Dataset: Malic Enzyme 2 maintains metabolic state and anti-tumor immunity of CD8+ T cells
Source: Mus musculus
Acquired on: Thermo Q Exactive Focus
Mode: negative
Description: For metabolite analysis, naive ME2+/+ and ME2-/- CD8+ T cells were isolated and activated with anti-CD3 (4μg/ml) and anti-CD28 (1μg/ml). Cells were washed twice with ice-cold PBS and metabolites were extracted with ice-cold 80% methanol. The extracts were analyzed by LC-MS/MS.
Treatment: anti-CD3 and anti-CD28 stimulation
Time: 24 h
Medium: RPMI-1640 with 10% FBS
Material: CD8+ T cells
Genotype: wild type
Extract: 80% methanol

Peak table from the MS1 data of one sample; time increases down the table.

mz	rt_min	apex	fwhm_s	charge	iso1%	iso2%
319.159	2.06	1.8e5	7	-	-	-
134.895	2.06	1.7e5	66	-	-	-
96.960	2.06	1.7e5	6	-	-	-
349.131	2.06	1.5e5	6	-	-	-
353.201	2.07	7.6e5	6	1	11	-
276.800	2.07	1.8e5	6	-	-	-
417.212	2.07	1.7e5	4	-	-	-
198.966	2.07	1.4e5	17	-	-	-
146.961	2.07	1.4e5	31	-	-	-
73.030	2.09	9.6e5	29	-	-	-
187.007	2.09	8.0e5	6	-	-	-
419.068	2.09	5.2e5	6	1	28	-
397.227	2.09	3.7e5	6	-	-	-
96.978	2.09	3.1e5	70	-	-	-
351.162	2.09	1.8e5	6	-	-	-
425.259	2.09	1.7e5	6	-	-	-
183.012	2.09	1.7e5	6	-	-	-
365.178	2.09	1.3e5	6	-	-	-
172.992	2.10	5.0e5	7	-	-	-
396.147	2.10	3.2e5	6	-	-	-
179.989	2.10	3.1e5	22	-	-	-
194.906	2.10	2.7e5	76	-	-	-
410.163	2.10	2.4e5	6	1	15	-
179.038	2.10	2.2e5	19	-	-	-
183.005	2.10	2.0e5	7	-	-	-
441.254	2.10	1.5e5	6	-	-	-
337.185	2.10	1.4e5	8	-	-	-
369.128	2.10	1.3e5	6	-	-	-
76.970	2.12	1.6e6	6	-	-	-
180.992	2.12	2.0e5	5	-	-	-
309.153	2.13	2.1e5	7	-	-	-
283.111	2.13	1.6e5	6	-	-	-
146.961	2.13	1.3e5	7	-	-	-
121.030	2.15	6.0e5	18	-	-	-
146.909	2.15	4.9e5	9	-	-	-
218.977	2.15	2.2e5	21	-	-	-
148.907	2.16	2.5e5	7	-	-	-
843.520	2.16	2.5e5	10	1	58	-
865.504	2.16	2.3e5	6	1	57	-
281.143	2.16	1.6e5	6	-	-	-
205.867	2.16	1.6e5	6	-	-	-
397.206	2.16	1.3e5	6	-	-	-
817.504	2.18	4.5e5	9	1	48	-
841.504	2.18	3.3e5	8	1	48	-
867.520	2.18	1.7e5	9	1	57	-
203.869	2.18	1.6e5	11	-	-	-
406.152	2.18	1.6e5	5	-	-	-
845.536	2.18	1.4e5	14	1	58	-
187.007	2.20	2.2e5	12	-	-	-
132.868	2.20	1.8e5	33	-	-	-
869.536	2.20	1.5e5	11	1	61	-
125.901	2.20	1.4e5	12	-	-	-
193.911	2.21	3.7e5	10	-	-	-
819.520	2.21	2.3e5	10	1	42	-
236.097	2.21	1.8e5	6	-	-	-
73.030	2.23	9.1e5	9	-	-	-
215.838	2.23	6.6e5	6	-	-	-
106.041	2.23	4.4e5	5	-	-	-
95.980	2.23	3.7e5	88	-	-	-
123.902	2.23	3.5e5	11	-	-	-
217.836	2.23	2.9e5	6	-	-	-
224.804	2.23	2.8e5	9	-	-	-
793.504	2.23	2.6e5	18	1	57	-
180.992	2.23	2.2e5	10	-	-	-
112.986	2.26	1.4e6	61	-	-	-
120.901	2.26	1.4e6	4	-	-	-
162.894	2.27	9.3e5	5	-	-	-
160.897	2.27	8.3e5	6	-	-	-
164.891	2.27	3.1e5	6	-	-	-
122.898	2.27	1.6e5	5	-	-	-
94.925	2.27	1.3e5	8	-	-	-
146.966	2.29	1.9e6	12	-	-	-
172.958	2.29	1.0e6	44	-	-	-
119.947	2.29	4.1e5	16	-	-	-
92.928	2.29	1.8e5	9	-	-	-
198.966	2.29	1.3e5	19	-	-	-
104.026	2.30	2.0e5	6	-	-	-
393.042	2.30	1.4e5	6	-	-	-
73.030	2.33	9.4e5	8	-	-	-
269.132	2.33	1.3e5	4	-	-	-
915.601	2.35	1.4e5	5	1	70	-
207.012	2.36	7.3e5	5	1	13	-
337.170	2.36	2.2e5	5	-	-	-
564.345	2.38	5.7e5	5	1	39	-
387.328	2.38	1.9e5	5	-	-	-
795.520	2.38	1.5e5	9	1	43	-
799.502	2.38	1.4e5	6	1	65	-
409.312	2.38	1.2e5	6	-	-	-
433.264	2.39	1.4e6	6	-	-	-
769.504	2.39	3.9e5	6	1	45	-
554.338	2.39	2.9e5	5	1	37	-
137.024	2.39	2.6e5	5	-	-	-
580.341	2.39	2.5e5	5	1	39	-
339.328	2.39	2.0e5	6	-	-	-
435.260	2.39	1.3e5	5	-	-	-
265.140	2.39	1.3e5	7	-	-	-
429.375	2.39	1.3e5	4	-	-	-
527.319	2.39	1.3e5	5	-	-	-
359.296	2.41	1.2e6	5	1	27	-
695.313	2.41	7.6e5	6	1	43	-
